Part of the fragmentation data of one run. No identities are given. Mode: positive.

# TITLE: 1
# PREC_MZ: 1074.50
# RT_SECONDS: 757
"m/z","height"
"1061.925","100"
"1062.253","74"
"1061.586","44"
"1062.587","37"
"1051.533","29"
"1069.590","24"
"1055.417","23"
"1055.882","23"
"1052.415","22"
"1050.652","22"
"1054.066","21"
"1054.497","20"
END

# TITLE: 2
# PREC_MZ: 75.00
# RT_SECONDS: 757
"m/z","height"
"59.048","100"
"69.042","17"
"53.000","16"
"53.037","13"
"61.029","12"
"60.049","8"
"68.050","6"
"60.080","6"
"70.063","6"
"56.048","5"
"72.078","4"
"67.057","4"
END

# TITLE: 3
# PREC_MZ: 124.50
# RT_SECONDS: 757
"m/z","height"
"118.088","100"
"58.066","85"
"59.050","72"
"91.055","27"
"65.040","26"
"79.055","25"
"121.029","24"
"122.100","23"
"115.059","20"
"121.093","18"
"106.062","18"
"69.037","16"
"55.054","16"
"81.076","15"
"73.064","14"
"110.058","13"
"107.083","12"
"88.078","12"
END

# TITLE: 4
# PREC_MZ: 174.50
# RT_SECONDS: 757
"m/z","height"
"149.024","100"
"133.064","65"
"163.040","62"
"91.055","47"
"84.961","45"
"107.082","38"
"123.081","36"
"135.110","35"
"158.151","34"
"130.070","32"
"170.100","32"
"105.070","30"
"77.039","30"
"135.044","30"
"162.113","28"
"167.076","27"
"112.897","26"
"97.972","25"
END

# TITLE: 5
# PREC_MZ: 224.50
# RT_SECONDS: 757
"m/z","height"
"181.086","100"
"205.158","23"
"149.022","21"
"182.092","12"
"95.085","10"
"161.134","9"
"180.175","8"
"163.074","8"
"219.172","8"
"220.180","7"
"214.177","7"
"159.067","7"
"197.153","7"
"163.150","7"
"133.100","7"
"208.169","7"
"139.040","7"
"207.172","6"
END

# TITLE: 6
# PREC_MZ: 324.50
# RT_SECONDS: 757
"m/z","height"
"305.078","100"
"315.132","86"
"314.234","83"
"317.109","81"
"112.898","79"
"320.294","73"
"135.113","70"
"285.125","69"
"249.181","65"
"279.148","63"
"299.133","61"
"283.178","59"
"293.088","58"
"321.192","57"
"261.165","57"
"311.104","54"
"133.088","54"
"272.118","53"
END

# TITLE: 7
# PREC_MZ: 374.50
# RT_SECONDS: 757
"m/z","height"
"149.023","100"
"355.070","62"
"353.239","52"
"356.076","42"
"369.183","42"
"369.209","39"
"371.104","38"
"365.166","38"
"359.167","35"
"341.097","34"
"365.297","30"
"358.260","30"
"355.229","30"
"351.127","29"
"327.210","29"
"129.053","28"
"367.204","26"
"207.018","26"
END

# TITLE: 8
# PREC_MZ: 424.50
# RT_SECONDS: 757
"m/z","height"
"414.301","100"
"412.284","46"
"415.301","28"
"339.265","21"
"413.282","19"
"337.246","15"
"185.122","14"
"321.262","14"
"416.251","13"
"351.181","11"
"341.012","9"
"409.183","9"
"158.082","9"
"411.271","9"
"309.254","9"
"207.031","9"
"399.310","8"
"405.226","8"
END

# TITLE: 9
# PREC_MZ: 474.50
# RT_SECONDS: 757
"m/z","height"
"412.285","100"
"430.295","72"
"466.316","71"
"414.297","56"
"341.019","54"
"413.284","50"
"445.119","47"
"429.085","41"
"337.253","37"
"263.200","37"
"472.305","36"
"448.310","35"
"369.123","24"
"467.324","24"
"415.299","23"
"430.091","22"
"453.219","20"
"459.181","19"
END

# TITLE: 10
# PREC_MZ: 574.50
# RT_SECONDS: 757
"m/z","height"
"557.256","100"
"556.252","79"
"554.258","70"
"391.282","69"
"357.275","69"
"559.155","69"
"558.237","62"
"552.251","62"
"570.185","59"
"561.259","59"
"551.216","53"
"517.241","53"
"373.271","52"
"563.305","50"
"553.231","46"
"562.294","40"
"569.272","38"
"571.259","38"
END

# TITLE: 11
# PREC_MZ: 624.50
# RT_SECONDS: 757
"m/z","height"
"414.300","100"
"432.313","65"
"450.323","49"
"415.306","35"
"610.188","33"
"433.312","23"
"451.324","23"
"381.316","21"
"399.325","21"
"355.069","20"
"608.344","18"
"590.326","17"
"417.334","15"
"611.188","14"
"612.184","13"
"472.309","12"
"575.360","11"
"453.353","11"
END

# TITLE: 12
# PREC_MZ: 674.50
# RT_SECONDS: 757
"m/z","height"
"664.310","100"
"667.347","71"
"665.319","49"
"668.351","25"
"651.344","24"
"666.313","24"
"488.275","19"
"669.350","15"
"652.374","12"
"491.315","9"
"670.358","7"
"671.377","7"
"489.288","6"
"657.244","6"
"490.286","6"
"429.165","5"
"429.083","5"
"653.359","5"
END

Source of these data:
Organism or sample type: Homo sapiens
MS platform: TripleTOF 5600+
Method: SWATH positive mode
Clinical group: NASH without carcinoma
Material: serum
Title: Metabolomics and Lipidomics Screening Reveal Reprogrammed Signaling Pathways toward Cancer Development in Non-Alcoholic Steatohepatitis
